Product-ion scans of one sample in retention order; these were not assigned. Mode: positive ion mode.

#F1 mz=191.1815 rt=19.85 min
91.047 ... 2436
92.041 ... 990
97.114 ... 888
105.065 ... 9999
107.081 ... 3171
115.053 ... 888
117.068 ... 3147
119.083 ... 4035
121.097 ... 2639
133.097 ... 812

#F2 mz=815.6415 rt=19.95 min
280.146 ... 3366
326.141 ... 1754
351.301 ... 1389
369.313 ... 6337
370.316 ... 2323
387.323 ... 9999
388.324 ... 5468
389.341 ... 1582
405.339 ... 1471
425.229 ... 3195

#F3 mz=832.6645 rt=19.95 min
351.300 ... 1720
352.302 ... 1293
369.308 ... 7123
370.314 ... 6811
387.326 ... 4538
388.320 ... 2079
425.241 ... 1535
440.369 ... 9999
441.376 ... 7646
509.389 ... 1235

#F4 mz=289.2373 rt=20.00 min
95.077 ... 8715
106.104 ... 5639
107.082 ... 9486
108.058 ... 9999
132.966 ... 1794
257.021 ... 4101
257.119 ... 7436
260.863 ... 4101
286.686 ... 5898
286.806 ... 3076

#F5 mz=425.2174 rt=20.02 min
95.046 ... 944
105.075 ... 965
266.129 ... 1399
280.142 ... 9999
281.137 ... 2319
294.110 ... 732
308.139 ... 3984
373.294 ... 1277
389.307 ... 832
423.265 ... 1643

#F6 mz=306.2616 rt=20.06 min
99.053 ... 1255
106.075 ... 1463
129.053 ... 1777
131.076 ... 1463
145.122 ... 9999
267.141 ... 1463
273.189 ... 1950
289.175 ... 1498
290.106 ... 1567
304.299 ... 3518

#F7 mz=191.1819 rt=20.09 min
91.047 ... 9999
103.048 ... 5414
105.069 ... 8593
106.073 ... 3635
107.079 ... 4296
119.084 ... 8056
121.108 ... 3884
122.099 ... 2438
133.098 ... 2519
135.125 ... 2685

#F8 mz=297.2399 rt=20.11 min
91.051 ... 4504
105.070 ... 9999
107.075 ... 3296
109.099 ... 3625
120.045 ... 3625
121.999 ... 5385
125.116 ... 6371
248.162 ... 4174
282.244 ... 5053
295.127 ... 9887

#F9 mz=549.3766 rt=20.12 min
137.026 ... 89
269.093 ... 84
314.096 ... 90
474.734 ... 86
475.212 ... 95
493.391 ... 109
511.378 ... 106
531.342 ... 257
547.356 ... 888
549.373 ... 9999

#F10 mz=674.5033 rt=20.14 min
117.094 ... 1248
291.218 ... 1008
349.260 ... 922
396.320 ... 814
407.301 ... 737
483.372 ... 659
599.419 ... 713
657.487 ... 2364
658.465 ... 1131
674.501 ... 9999

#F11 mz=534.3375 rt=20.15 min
119.082 ... 708
383.330 ... 2347
384.329 ... 834
401.339 ... 5200
402.347 ... 1601
454.389 ... 1343
463.284 ... 9999
464.286 ... 2127
481.296 ... 6845
482.304 ... 1434

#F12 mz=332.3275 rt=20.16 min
91.048 ... 6062
95.083 ... 9233
97.064 ... 3185
105.068 ... 7960
107.086 ... 9999
109.099 ... 6238
111.077 ... 1287
119.083 ... 3670
121.098 ... 3750
135.115 ... 7253

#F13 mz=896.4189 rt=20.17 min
281.101 ... 9999
299.107 ... 7426
347.166 ... 4951
363.175 ... 5141
364.183 ... 5331
367.136 ... 7904
385.165 ... 5331
432.195 ... 5141
479.348 ... 6664
604.255 ... 7997

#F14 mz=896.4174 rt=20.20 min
281.105 ... 9999
328.138 ... 4370
345.146 ... 4201
367.127 ... 5463
385.130 ... 7646
431.217 ... 5712
477.155 ... 5292
518.215 ... 4538
625.216 ... 6049
881.408 ... 4707

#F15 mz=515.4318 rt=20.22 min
95.080 ... 3100
105.067 ... 4301
107.083 ... 6298
109.100 ... 4499
273.254 ... 7074
357.315 ... 4245
375.327 ... 2922
425.373 ... 9999
443.387 ... 9564
461.393 ... 4004

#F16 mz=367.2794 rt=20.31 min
91.051 ... 141
97.006 ... 125
134.063 ... 125
147.078 ... 125
287.202 ... 188
324.196 ... 180
331.245 ... 195
332.189 ... 180
365.268 ... 1534
367.281 ... 9999

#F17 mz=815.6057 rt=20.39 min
337.243 ... 869
369.278 ... 7153
370.282 ... 6484
371.278 ... 783
387.287 ... 9999
388.288 ... 6196
389.292 ... 1069
405.302 ... 1658
406.300 ... 2372
423.308 ... 716

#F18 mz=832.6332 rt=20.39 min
369.275 ... 6264
370.281 ... 4585
387.282 ... 4448
388.294 ... 2489
405.294 ... 1301
406.299 ... 1014
423.313 ... 835
440.335 ... 9999
441.336 ... 5029
442.341 ... 1105

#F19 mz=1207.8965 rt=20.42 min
357.276 ... 2497
369.275 ... 9818
370.279 ... 1921
387.285 ... 9467
388.295 ... 2173
415.282 ... 1694
416.286 ... 1905
815.602 ... 9999
816.600 ... 5683
817.597 ... 2041

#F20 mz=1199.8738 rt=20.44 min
357.276 ... 2096
358.281 ... 760
410.324 ... 627
415.280 ... 9999
416.284 ... 2335
785.586 ... 1356
786.594 ... 1053
807.571 ... 6415
808.577 ... 3383
809.578 ... 862

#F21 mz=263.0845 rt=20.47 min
113.043 ... 1610
116.046 ... 514
140.048 ... 9999
141.056 ... 848
165.040 ... 361
166.047 ... 267
167.062 ... 2485
185.093 ... 388
214.064 ... 281
263.084 ... 6186

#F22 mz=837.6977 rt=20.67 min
105.068 ... 1489
355.257 ... 2832
383.332 ... 7665
384.333 ... 3786
385.336 ... 1507
401.336 ... 9999
402.342 ... 9540
408.302 ... 2995
415.315 ... 3308
416.325 ... 2408

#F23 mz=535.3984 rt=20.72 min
91.049 ... 276
101.020 ... 174
266.912 ... 202
366.681 ... 161
383.331 ... 174
417.309 ... 171
482.294 ... 171
501.175 ... 239
533.372 ... 4397
535.394 ... 9999

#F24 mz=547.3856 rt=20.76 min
415.332 ... 3943
455.347 ... 6128
473.359 ... 7096
474.362 ... 5340
475.355 ... 4408
491.372 ... 9999
492.377 ... 3763
510.381 ... 4944
529.348 ... 5016
545.346 ... 9352

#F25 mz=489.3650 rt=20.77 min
105.071 ... 1237
107.080 ... 807
121.100 ... 917
313.999 ... 660
321.257 ... 632
339.271 ... 2593
357.288 ... 641
414.297 ... 9999
415.298 ... 751
487.324 ... 2749

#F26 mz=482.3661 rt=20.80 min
115.073 ... 4091
117.087 ... 8485
291.216 ... 4140
377.027 ... 3484
427.327 ... 5200
431.272 ... 4494
447.301 ... 3889
465.340 ... 9999
466.334 ... 3535
480.322 ... 4748

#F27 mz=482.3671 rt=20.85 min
99.076 ... 3906
115.074 ... 4929
117.087 ... 2065
119.074 ... 1677
157.129 ... 5151
252.122 ... 1207
464.265 ... 1432
465.347 ... 9999
466.335 ... 4253
480.318 ... 2126

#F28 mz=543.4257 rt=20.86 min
107.082 ... 2041
321.276 ... 2334
453.366 ... 1869
455.347 ... 1915
471.373 ... 9999
472.377 ... 2433
473.365 ... 3091
489.381 ... 9667
490.392 ... 3193
491.375 ... 3181

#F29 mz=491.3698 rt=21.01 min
121.110 ... 3905
130.040 ... 9999
143.076 ... 4384
295.236 ... 3905
357.274 ... 4589
398.126 ... 5070
424.206 ... 3699
454.322 ... 6711
473.320 ... 3630
489.302 ... 9384

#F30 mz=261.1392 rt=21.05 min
103.050 ... 767
115.052 ... 884
117.055 ... 1373
128.060 ... 4572
129.067 ... 2427
130.064 ... 926
154.064 ... 558
155.064 ... 796
156.078 ... 430
261.138 ... 9999

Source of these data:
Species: Bacteria (unidentified marine isolate)
Mass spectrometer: micrOTOF-Q II
Insecticidal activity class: C
Material: bacterial culture extract
Medium: A1 liquid medium
Extract: ethyl acetate
Method: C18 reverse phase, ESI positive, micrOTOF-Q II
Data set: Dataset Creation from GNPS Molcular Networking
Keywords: Marine, Bacteria
